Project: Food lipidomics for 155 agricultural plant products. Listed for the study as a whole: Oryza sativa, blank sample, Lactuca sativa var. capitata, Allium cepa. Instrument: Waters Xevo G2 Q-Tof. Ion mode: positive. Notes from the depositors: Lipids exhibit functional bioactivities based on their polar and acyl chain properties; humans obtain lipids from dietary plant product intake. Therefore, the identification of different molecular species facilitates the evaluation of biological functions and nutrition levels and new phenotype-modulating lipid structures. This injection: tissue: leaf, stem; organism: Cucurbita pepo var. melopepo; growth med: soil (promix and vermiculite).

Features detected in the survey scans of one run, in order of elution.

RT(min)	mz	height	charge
0.05	149.934	7.6e2	-
0.06	146.985	6.5e2	-
0.07	147.937	6.1e2	-
0.07	149.930	5.4e2	-
0.08	170.131	5.4e2	-
0.09	103.959	3.7e2	-
0.09	170.135	3.0e2	-
0.10	149.933	7.9e2	-
0.11	190.961	8.0e2	-
0.11	149.031	2.9e2	-
0.12	188.961	6.4e2	-
0.13	170.130	5.9e2	-
0.15	197.005	6.2e2	-
0.15	155.977	4.2e2	-
0.16	182.985	5.4e2	-
0.17	182.988	5.0e2	-
0.18	149.019	2.9e2	-
0.19	197.000	1.0e3	-
0.19	391.285	3.8e2	-
0.20	149.935	5.3e2	-
0.20	188.959	6.9e2	-
0.20	155.977	4.7e2	-
0.21	170.132	3.9e2	-
0.21	146.984	8.0e2	-
0.21	147.934	8.0e2	-
0.21	149.024	3.2e2	-
0.21	190.964	3.0e2	-
0.22	203.055	1.2e3	-
0.22	381.077	1.0e3	-
0.25	458.133	3.6e2	-
0.26	219.029	1.3e3	-
0.26	107.051	1.2e3	-
0.26	571.179	1.1e3	-
0.26	180.089	9.9e2	-
0.26	127.042	7.1e2	-
0.26	104.110	6.8e2	-
0.26	625.174	5.3e2	-
0.26	611.164	4.5e2	-
0.26	444.111	3.5e2	-
0.28	138.057	1.4e3	-
